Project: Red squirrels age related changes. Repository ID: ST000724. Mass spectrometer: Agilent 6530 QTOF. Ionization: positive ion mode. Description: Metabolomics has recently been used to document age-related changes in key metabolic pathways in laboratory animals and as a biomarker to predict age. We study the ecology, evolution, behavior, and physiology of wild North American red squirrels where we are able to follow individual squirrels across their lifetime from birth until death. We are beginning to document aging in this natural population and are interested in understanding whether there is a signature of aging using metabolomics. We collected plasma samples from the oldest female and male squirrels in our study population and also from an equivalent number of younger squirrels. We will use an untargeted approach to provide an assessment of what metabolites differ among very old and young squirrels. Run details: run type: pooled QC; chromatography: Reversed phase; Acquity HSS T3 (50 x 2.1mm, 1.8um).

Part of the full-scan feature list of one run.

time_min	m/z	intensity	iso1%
26.84	924.799	4.2e3	-
26.84	840.649	3.8e3	-
26.85	824.658	3.6e3	-
26.86	630.581	5.7e3	-
26.86	838.636	6.4e3	-
26.86	910.785	2.5e3	-
26.87	896.769	4.3e3	-
26.87	214.987	3.2e3	-
26.87	818.654	2.7e3	-
26.88	782.598	3.7e3	57
26.88	290.929	2.6e3	-
26.89	667.530	9.5e3	44
26.89	925.792	3.0e3	-
26.89	427.802	2.9e3	55
26.90	836.673	2.5e3	-
26.90	815.686	2.3e3	-
26.91	688.619	4.2e3	-
26.94	828.712	4.0e3	-
26.94	925.776	3.1e3	-
26.95	800.656	4.9e3	67
26.95	185.987	2.5e3	-
26.96	879.734	4.9e3	-
26.96	158.998	2.7e3	-
26.96	631.496	2.8e3	40
26.96	889.741	2.6e3	-
26.96	919.731	2.5e3	-
26.97	758.600	3.9e3	55
26.97	272.951	2.6e3	-
26.99	839.691	2.9e3	64
27.01	609.001	3.2e3	-
27.02	290.932	2.6e3	-
27.05	874.719	2.3e3	-
27.06	789.679	3.1e3	55
27.06	167.069	2.9e3	-
27.06	881.749	2.3e3	-
27.07	758.223	2.6e3	-
27.07	601.340	2.6e3	49
27.07	786.604	3.1e3	-
27.08	759.224	2.3e3	-
27.08	812.573	2.3e3	-
27.09	763.179	2.8e3	66
27.10	638.572	1.0e4	50
27.10	666.605	8.5e3	-
27.10	339.289	2.7e3	-
27.11	603.535	1.1e4	47
27.11	330.250	4.4e3	46
27.11	139.982	2.5e3	-
27.12	693.548	4.5e3	51
27.12	652.588	2.9e3	53
27.12	659.506	2.3e3	-
27.16	873.704	4.0e3	60
27.17	420.319	7.1e3	60
27.18	823.669	1.2e4	54
27.19	881.716	2.5e3	64
27.19	139.983	2.4e3	-
27.22	889.752	3.1e3	-
27.22	429.319	3.3e3	-
27.22	711.569	2.3e3	-
27.23	473.347	3.5e3	-
27.23	507.332	2.4e3	-
27.23	409.164	2.3e3	29
27.24	561.400	5.0e3	31
27.24	605.432	4.6e3	-
27.24	517.373	4.0e3	29
27.24	649.451	3.7e3	38
27.24	551.357	3.3e3	-
27.24	639.409	3.2e3	38
27.24	595.383	3.2e3	-
27.24	693.486	2.6e3	47
27.27	683.438	2.4e3	52
27.27	827.709	6.8e3	-
27.27	214.989	2.4e3	-
27.31	272.949	2.9e3	-
27.31	874.723	2.4e3	-
27.33	888.644	3.5e3	-
27.34	889.724	3.2e3	-
27.34	888.795	3.1e3	-
27.35	867.706	8.2e3	35
27.37	875.713	9.7e3	64
27.38	305.018	2.9e3	-
27.42	185.110	2.8e3	-
27.43	440.809	3.0e3	-
27.43	844.674	2.9e3	-
27.45	864.648	5.3e3	-
27.45	834.678	4.2e3	63
27.45	139.982	2.5e3	-
27.45	889.755	2.3e3	-
27.46	860.769	2.8e3	-
27.47	517.377	2.9e3	-
27.48	676.623	5.8e3	44
27.49	305.019	2.6e3	-
27.49	654.640	2.4e3	43
27.52	631.532	2.5e3	44
27.54	167.069	3.2e3	-
27.56	272.949	2.6e3	-
27.58	622.615	1.0e4	-
27.59	604.604	6.4e3	41
27.59	868.702	3.3e3	55
27.61	623.618	4.5e3	-
27.62	147.954	2.8e3	-
